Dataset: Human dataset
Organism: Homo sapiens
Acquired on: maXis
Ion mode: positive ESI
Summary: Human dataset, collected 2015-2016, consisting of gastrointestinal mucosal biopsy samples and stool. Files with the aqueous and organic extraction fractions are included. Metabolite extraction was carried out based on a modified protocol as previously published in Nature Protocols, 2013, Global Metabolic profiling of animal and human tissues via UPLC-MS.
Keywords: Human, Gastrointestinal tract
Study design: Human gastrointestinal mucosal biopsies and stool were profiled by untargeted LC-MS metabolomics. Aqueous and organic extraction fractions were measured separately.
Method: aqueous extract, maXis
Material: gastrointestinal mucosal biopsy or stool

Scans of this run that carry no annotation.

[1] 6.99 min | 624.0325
# peak_mz	INTENSITY
331.954	3
393.970	3
413.976	3
455.987	3
475.992	3
477.989	7
540.005	14
558.016	6
622.028	100
624.033	3

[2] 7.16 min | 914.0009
# peak_mz	INTENSITY
119.048	32
120.080	61
129.101	69
130.065	52
136.074	46
155.081	40
159.091	100
181.094	54
199.177	33
227.104	34

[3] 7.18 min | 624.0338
# peak_mz	INTENSITY
393.971	5
413.977	2
455.989	3
475.992	2
477.989	6
540.005	13
558.015	4
622.029	100
624.033	3

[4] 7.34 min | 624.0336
# peak_mz	INTENSITY
331.952	2
393.970	4
415.971	3
455.986	3
475.994	3
477.989	6
540.004	13
558.015	5
622.029	100
624.032	2

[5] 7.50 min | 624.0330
# peak_mz	INTENSITY
331.953	2
393.969	4
413.977	2
455.986	3
475.990	4
477.988	5
540.005	14
558.015	5
622.029	100
624.034	3

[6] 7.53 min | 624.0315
# peak_mz	INTENSITY
393.971	4
413.975	3
455.986	3
475.993	3
477.988	6
540.005	12
558.017	4
622.029	100
624.031	3

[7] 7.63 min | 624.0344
# peak_mz	INTENSITY
393.971	4
413.976	3
415.970	3
455.987	3
475.993	3
477.988	5
540.005	12
558.015	4
622.029	100
624.031	3

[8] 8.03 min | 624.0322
# peak_mz	INTENSITY
331.953	2
393.970	4
455.988	3
475.990	4
477.988	6
540.005	13
541.007	2
558.017	5
622.029	100
624.034	3

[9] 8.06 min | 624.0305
# peak_mz	INTENSITY
393.969	5
415.971	2
455.988	2
475.992	4
477.989	6
540.005	14
558.016	5
622.029	100
624.034	4

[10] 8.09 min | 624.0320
# peak_mz	INTENSITY
393.971	4
413.976	2
415.971	2
455.987	2
475.992	4
477.989	6
540.005	12
558.015	5
622.029	100
624.032	3

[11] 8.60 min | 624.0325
# peak_mz	INTENSITY
393.972	3
455.986	2
475.994	3
477.988	5
540.005	13
558.015	5
622.029	100
624.034	3

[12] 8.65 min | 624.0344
# peak_mz	INTENSITY
393.970	3
413.976	3
415.973	3
455.986	3
475.994	3
477.988	6
540.005	12
558.014	5
622.029	100
624.031	3

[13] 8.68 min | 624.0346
# peak_mz	INTENSITY
289.943	2
393.971	4
413.976	2
455.986	3
475.992	4
477.989	6
540.005	16
558.016	4
622.029	100
624.031	3

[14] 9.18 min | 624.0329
# peak_mz	INTENSITY
331.953	3
393.969	3
413.976	3
455.986	3
475.993	3
477.988	6
540.006	13
558.016	5
622.029	100
624.031	2

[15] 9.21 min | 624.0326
# peak_mz	INTENSITY
393.969	4
415.972	2
455.985	2
475.992	3
477.988	6
540.005	14
541.008	2
558.015	5
622.029	100
624.034	3

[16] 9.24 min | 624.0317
# peak_mz	INTENSITY
331.953	2
393.970	3
413.975	2
455.987	3
475.993	4
477.989	6
540.005	13
558.016	4
622.029	100
624.031	3

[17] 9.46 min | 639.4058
# peak_mz	INTENSITY
101.069	12
181.050	10
183.131	11
199.135	13
231.896	11
236.964	15
279.045	12
322.059	13
438.989	12
639.407	100

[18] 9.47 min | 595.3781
# peak_mz	INTENSITY
178.037	10
194.007	10
226.037	11
269.065	10
301.142	14
313.204	10
317.108	19
337.040	10
509.283	10
595.380	100

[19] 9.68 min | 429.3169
# peak_mz	INTENSITY
158.996	13
206.127	11
238.226	12
297.031	11
337.181	14
340.224	13
354.200	18
355.193	14
393.186	11
429.317	100

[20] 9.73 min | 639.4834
# peak_mz	INTENSITY
321.208	38
339.218	100
343.213	21
355.211	21
357.233	50
358.242	40
364.282	18
373.232	19
375.237	35
606.367	39

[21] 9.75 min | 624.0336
# peak_mz	INTENSITY
393.969	3
413.976	3
415.971	3
455.987	2
475.992	3
477.987	5
540.004	15
558.017	4
622.029	100
624.034	3

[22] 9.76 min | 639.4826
# peak_mz	INTENSITY
321.210	12
337.195	12
339.220	100
355.215	31
357.229	71
371.013	12
375.243	35
406.099	12
521.190	12
639.484	15

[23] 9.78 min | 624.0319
# peak_mz	INTENSITY
393.969	3
413.976	2
415.972	3
455.987	3
475.994	3
477.988	5
540.005	14
558.017	3
622.029	100
624.032	3

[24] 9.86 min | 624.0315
# peak_mz	INTENSITY
331.952	2
393.970	4
415.973	2
455.986	3
475.993	3
477.988	7
540.005	13
558.017	5
622.029	100
624.034	2

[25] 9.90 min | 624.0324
# peak_mz	INTENSITY
331.952	3
393.969	4
455.987	2
475.993	4
477.990	5
540.006	15
541.009	2
558.014	4
622.029	100
624.030	3

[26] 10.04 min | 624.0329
# peak_mz	INTENSITY
289.942	2
331.953	2
393.971	4
413.977	3
455.986	3
475.994	3
477.988	5
540.005	14
558.016	4
622.029	100

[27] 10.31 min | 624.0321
# peak_mz	INTENSITY
331.952	4
393.970	4
415.971	2
455.988	3
475.995	2
477.989	8
540.007	13
558.017	5
622.030	100
624.032	3

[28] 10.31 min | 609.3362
# peak_mz	INTENSITY
141.971	11
278.880	12
310.041	11
335.119	16
373.848	12
379.186	12
380.782	10
521.517	10
607.311	11
609.341	100

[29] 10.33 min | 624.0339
# peak_mz	INTENSITY
393.970	5
413.978	3
415.974	3
455.987	3
475.992	5
477.988	7
540.005	12
558.016	6
622.029	100
624.031	3

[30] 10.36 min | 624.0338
# peak_mz	INTENSITY
393.970	3
415.970	2
475.993	3
477.990	6
540.005	13
558.014	4
622.029	100
624.032	2

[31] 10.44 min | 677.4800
# peak_mz	INTENSITY
102.063	11
133.082	11
164.026	9
325.224	9
393.339	11
441.066	10
466.946	11
587.959	10
633.088	12
677.480	100

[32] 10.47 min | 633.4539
# peak_mz	INTENSITY
129.108	8
146.096	8
169.105	7
191.023	7
248.866	8
301.141	7
359.258	9
417.316	8
425.923	7
633.457	100

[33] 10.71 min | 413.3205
# peak_mz	INTENSITY
129.936	8
184.076	12
246.086	9
301.141	12
302.219	10
315.857	8
331.216	9
355.991	12
357.228	8
413.320	100

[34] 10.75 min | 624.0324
# peak_mz	INTENSITY
393.969	4
413.976	2
455.985	3
475.994	3
477.990	6
540.005	15
541.004	2
558.017	5
622.029	100
624.030	3

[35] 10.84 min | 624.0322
# peak_mz	INTENSITY
393.970	3
413.974	5
415.973	3
455.987	4
475.991	3
477.988	6
540.005	17
558.015	6
622.029	100
624.031	3

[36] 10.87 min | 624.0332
# peak_mz	INTENSITY
331.954	3
351.961	3
393.971	4
415.973	3
455.987	4
475.993	4
477.988	6
540.005	13
558.015	5
622.030	100

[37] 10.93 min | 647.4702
# peak_mz	INTENSITY
136.063	10
168.104	9
332.962	9
345.815	9
367.727	9
383.093	10
446.921	9
511.448	11
644.996	8
647.469	100

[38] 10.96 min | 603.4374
# peak_mz	INTENSITY
121.100	8
141.089	9
302.147	15
321.246	8
325.229	10
335.262	8
359.272	9
405.458	8
570.018	8
603.442	100

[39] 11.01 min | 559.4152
# peak_mz	INTENSITY
113.964	5
177.020	7
252.965	5
285.971	6
294.853	6
315.829	6
401.848	7
414.947	7
486.685	6
559.417	100

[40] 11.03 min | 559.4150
# peak_mz	INTENSITY
120.989	4
229.972	4
239.941	4
292.091	4
294.842	4
304.251	4
315.151	3
323.008	5
461.165	4
559.415	100

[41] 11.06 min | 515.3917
# peak_mz	INTENSITY
136.067	8
194.013	8
230.084	8
294.191	7
308.799	7
337.201	8
358.967	9
402.841	8
423.330	10
515.390	100

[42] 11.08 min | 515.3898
# peak_mz	INTENSITY
136.063	5
151.943	6
178.999	7
192.888	5
215.107	6
229.001	5
282.185	6
352.261	6
394.724	5
515.390	100

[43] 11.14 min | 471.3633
# peak_mz	INTENSITY
174.900	8
200.861	9
235.067	8
235.113	8
241.054	10
244.035	8
324.349	10
339.219	16
339.398	10
471.364	100

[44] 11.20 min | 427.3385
# peak_mz	INTENSITY
147.051	11
185.885	11
191.998	11
203.067	11
217.891	10
264.992	11
317.101	13
330.822	12
338.205	12
427.341	100

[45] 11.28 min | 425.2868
# peak_mz	INTENSITY
188.152	12
189.127	12
203.028	15
224.048	10
313.204	10
323.087	10
331.213	16
349.220	15
381.247	11
425.286	100

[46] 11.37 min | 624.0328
# peak_mz	INTENSITY
331.953	3
413.975	2
415.970	2
455.985	3
475.994	2
477.987	5
540.005	11
558.015	4
622.029	100
624.034	3

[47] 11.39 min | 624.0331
# peak_mz	INTENSITY
289.944	2
331.954	2
393.972	2
455.987	3
475.992	3
477.988	5
540.005	13
558.015	4
622.029	100
624.033	3

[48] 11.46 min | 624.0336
# peak_mz	INTENSITY
393.969	3
413.975	2
455.986	4
475.992	3
477.988	6
540.005	12
541.006	2
558.013	4
622.029	100
624.034	3

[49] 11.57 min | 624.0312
# peak_mz	INTENSITY
331.954	2
393.969	2
413.978	3
455.986	4
475.992	5
477.989	7
540.005	13
558.015	4
622.029	100
624.035	3

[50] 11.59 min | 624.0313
# peak_mz	INTENSITY
393.971	3
415.972	2
455.986	3
475.992	3
477.988	6
540.005	14
558.015	4
622.029	100

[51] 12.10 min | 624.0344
# peak_mz	INTENSITY
393.971	3
413.977	3
415.972	2
455.987	3
475.995	2
477.989	7
540.006	13
558.016	4
622.029	100
624.031	2

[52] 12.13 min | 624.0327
# peak_mz	INTENSITY
351.958	2
393.971	3
413.977	2
455.987	2
475.994	3
477.989	6
540.006	14
558.017	4
622.029	100
624.033	3

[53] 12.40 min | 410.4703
# peak_mz	INTENSITY
165.020	7
176.005	7
176.996	6
178.082	7
184.049	7
186.223	8
190.999	7
372.287	7
393.731	8
410.469	100

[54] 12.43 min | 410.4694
# peak_mz	INTENSITY
132.106	6
144.870	6
159.004	7
169.051	6
189.004	10
215.257	7
242.280	9
331.208	8
359.248	7
410.469	100

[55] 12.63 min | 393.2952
# peak_mz	INTENSITY
108.079	9
158.994	9
159.998	10
174.989	18
176.999	12
185.009	17
198.997	11
281.171	12
349.184	9
393.295	100

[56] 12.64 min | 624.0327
# peak_mz	INTENSITY
331.952	2
393.969	4
455.985	3
475.992	3
477.990	6
540.004	12
558.014	4
622.028	100
624.031	3

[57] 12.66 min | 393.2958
# peak_mz	INTENSITY
142.998	5
149.022	4
174.991	5
184.074	5
189.004	7
199.026	4
281.171	14
313.166	5
331.174	5
393.296	100

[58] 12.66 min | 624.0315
# peak_mz	INTENSITY
393.968	4
415.970	2
455.985	3
475.991	3
477.986	6
540.002	13
558.014	4
622.027	100
624.029	3

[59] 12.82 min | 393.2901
# peak_mz	INTENSITY
115.959	22
149.020	100
150.022	29
167.033	25
170.992	12
174.988	11
185.078	10
188.999	13
391.274	13
393.292	33

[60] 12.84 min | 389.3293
# peak_mz	INTENSITY
106.972	9
126.967	12
149.020	100
149.987	11
153.937	10
167.032	9
216.113	8
324.276	8
387.229	14
389.330	19

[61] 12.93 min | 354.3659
# peak_mz	INTENSITY
111.117	4
116.111	5
129.915	4
152.139	4
236.960	4
271.044	5
284.290	36
285.289	7
311.185	4
354.366	100

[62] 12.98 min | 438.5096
# peak_mz	INTENSITY
154.023	9
184.892	15
190.011	8
201.020	9
214.251	15
237.130	9
270.324	8
315.165	10
394.407	13
438.511	100

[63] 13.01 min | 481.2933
# peak_mz	INTENSITY
183.189	12
191.151	10
201.063	9
237.253	11
243.835	9
256.877	9
321.288	9
343.276	10
478.333	9
481.290	100

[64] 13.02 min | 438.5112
# peak_mz	INTENSITY
139.083	12
173.015	11
174.024	11
174.991	12
196.988	9
214.262	13
315.164	10
320.160	10
394.293	12
438.512	100

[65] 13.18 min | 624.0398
# peak_mz	INTENSITY
393.972	4
413.981	3
455.991	4
475.996	5
477.995	8
540.012	14
541.012	2
558.022	5
622.036	100
624.041	3

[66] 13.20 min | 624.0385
# peak_mz	INTENSITY
331.958	2
393.974	3
455.991	4
475.996	4
477.993	6
540.011	13
541.018	3
558.020	5
622.035	100
624.036	3

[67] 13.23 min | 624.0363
# peak_mz	INTENSITY
393.973	3
413.979	3
415.976	2
455.991	3
475.997	3
477.992	7
540.010	11
558.021	4
622.035	100
624.041	3

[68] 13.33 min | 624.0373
# peak_mz	INTENSITY
289.944	3
331.955	2
393.973	4
455.991	4
475.994	5
477.990	6
540.008	14
558.017	6
622.033	100
624.035	3

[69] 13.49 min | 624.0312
# peak_mz	INTENSITY
393.971	4
415.968	3
455.989	3
475.993	4
477.988	5
540.005	13
541.006	2
558.014	5
622.029	100
624.035	3

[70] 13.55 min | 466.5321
# peak_mz	INTENSITY
95.089	9
158.996	8
184.073	10
223.070	10
269.152	9
301.224	8
397.222	10
401.448	10
405.261	9
466.531	100

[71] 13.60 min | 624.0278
# peak_mz	INTENSITY
331.951	3
393.967	4
413.974	2
455.984	3
475.991	2
477.988	4
540.002	13
558.012	5
622.026	100
624.031	2

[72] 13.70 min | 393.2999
# peak_mz	INTENSITY
134.096	35
149.024	25
174.994	24
212.099	21
215.085	18
309.106	17
322.254	22
323.257	24
372.748	20
393.301	100

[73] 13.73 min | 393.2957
# peak_mz	INTENSITY
134.097	27
159.004	17
163.022	19
190.894	18
209.094	22
256.260	28
322.249	23
322.344	18
323.256	23
393.295	100

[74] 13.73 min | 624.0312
# peak_mz	INTENSITY
393.970	2
413.974	2
455.984	2
475.992	3
477.989	6
540.004	11
541.005	3
558.014	5
622.028	100
624.030	3

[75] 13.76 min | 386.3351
# peak_mz	INTENSITY
153.122	8
233.899	10
284.809	10
303.298	8
313.132	10
338.343	10
339.291	8
353.773	9
383.322	9
386.335	100

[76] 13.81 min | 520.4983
# peak_mz	INTENSITY
184.200	14
190.898	23
252.261	22
264.263	100
264.294	20
265.266	24
272.932	13
282.274	21
307.103	15
352.247	15

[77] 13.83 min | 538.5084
# peak_mz	INTENSITY
135.115	3
176.061	4
252.265	21
253.267	3
264.264	100
265.266	32
282.274	26
283.277	8
502.497	4
535.314	4

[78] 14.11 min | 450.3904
# peak_mz	INTENSITY
109.096	12
184.880	8
186.073	9
210.128	10
351.238	9
356.248	10
416.910	11
417.235	8
448.254	15
450.392	100

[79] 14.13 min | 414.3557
# peak_mz	INTENSITY
139.060	8
174.111	10
182.893	8
278.146	9
345.269	11
349.173	8
363.017	10
368.171	8
393.178	11
414.357	100

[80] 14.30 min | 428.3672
# peak_mz	INTENSITY
97.094	5
139.102	3
158.953	6
159.107	4
184.882	7
226.135	4
283.055	4
323.147	4
380.129	4
428.367	100

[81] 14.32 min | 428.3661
# peak_mz	INTENSITY
105.027	4
134.012	3
159.087	3
250.122	4
261.096	3
276.075	3
315.210	4
327.217	5
414.361	5
428.367	100

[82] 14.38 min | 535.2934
# peak_mz	INTENSITY
107.076	14
113.126	14
118.075	13
140.898	13
147.990	13
208.908	18
309.176	13
449.196	14
533.332	20
535.297	100

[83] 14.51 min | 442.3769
# peak_mz	INTENSITY
162.033	13
199.042	11
205.087	11
260.060	12
301.123	13
316.989	10
319.386	11
327.200	12
440.103	22
442.375	100

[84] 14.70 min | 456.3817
# peak_mz	INTENSITY
116.061	5
158.951	6
232.047	6
305.212	5
333.015	6
343.219	5
373.210	6
384.951	5
454.460	6
456.381	100

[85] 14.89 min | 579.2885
# peak_mz	INTENSITY
134.009	15
135.028	16
149.114	14
158.944	15
181.012	15
201.252	15
227.106	14
287.076	14
302.866	14
579.287	100

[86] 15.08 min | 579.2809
# peak_mz	INTENSITY
162.884	13
170.944	11
243.051	9
306.045	9
308.795	11
327.178	11
345.147	10
443.137	11
508.820	12
579.277	100

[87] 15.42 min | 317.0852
# peak_mz	INTENSITY
70.958	13
119.072	10
135.909	16
151.092	12
151.922	10
169.027	10
215.115	10
234.907	13
251.842	10
317.084	100

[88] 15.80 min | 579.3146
# peak_mz	INTENSITY
149.119	11
236.054	11
241.027	11
246.972	17
315.167	10
426.159	11
574.352	11
576.307	9
577.357	16
579.312	100

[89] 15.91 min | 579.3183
# peak_mz	INTENSITY
126.033	10
148.971	9
150.060	10
196.997	9
214.075	11
284.997	9
327.230	8
373.231	9
508.238	9
579.323	100

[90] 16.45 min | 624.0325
# peak_mz	INTENSITY
393.969	3
413.976	2
415.973	2
475.993	3
477.988	6
540.005	11
558.016	5
622.029	100
624.031	3

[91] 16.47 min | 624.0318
# peak_mz	INTENSITY
331.954	2
393.971	3
413.976	2
455.987	3
475.993	3
477.989	5
540.005	12
558.015	4
622.029	100
624.032	3

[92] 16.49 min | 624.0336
# peak_mz	INTENSITY
331.953	2
393.971	3
413.975	3
455.987	3
475.991	3
477.987	5
540.005	13
558.016	4
622.029	100
624.034	2

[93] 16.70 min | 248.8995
# peak_mz	INTENSITY
109.970	16
113.963	37
115.958	100
124.089	23
133.969	49
174.885	15
185.928	21
189.885	17
190.870	20
245.105	17

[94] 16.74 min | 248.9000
# peak_mz	INTENSITY
113.962	17
114.965	12
115.958	100
124.086	13
133.970	40
148.087	19
203.935	12
208.874	14
212.902	11
232.069	12

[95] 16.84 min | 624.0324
# peak_mz	INTENSITY
393.969	3
455.986	2
475.992	3
477.988	5
540.005	13
558.015	5
622.029	100
624.032	2

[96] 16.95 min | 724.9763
# peak_mz	INTENSITY
102.062	17
318.791	18
602.022	23
616.536	17
681.940	15
682.952	22
683.963	32
701.963	100
703.956	66
711.957	33

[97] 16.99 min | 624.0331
# peak_mz	INTENSITY
393.969	3
415.970	2
455.986	3
475.992	3
477.988	5
540.004	13
541.007	2
558.015	4
622.029	100
624.032	2

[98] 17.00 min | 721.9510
# peak_mz	INTENSITY
152.063	16
211.781	17
246.876	17
284.923	15
516.535	15
582.033	16
622.024	23
639.132	14
683.947	29
701.962	100

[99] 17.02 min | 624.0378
# peak_mz	INTENSITY
393.973	3
455.990	3
475.996	2
477.992	5
540.011	11
558.021	3
622.035	100
624.038	2
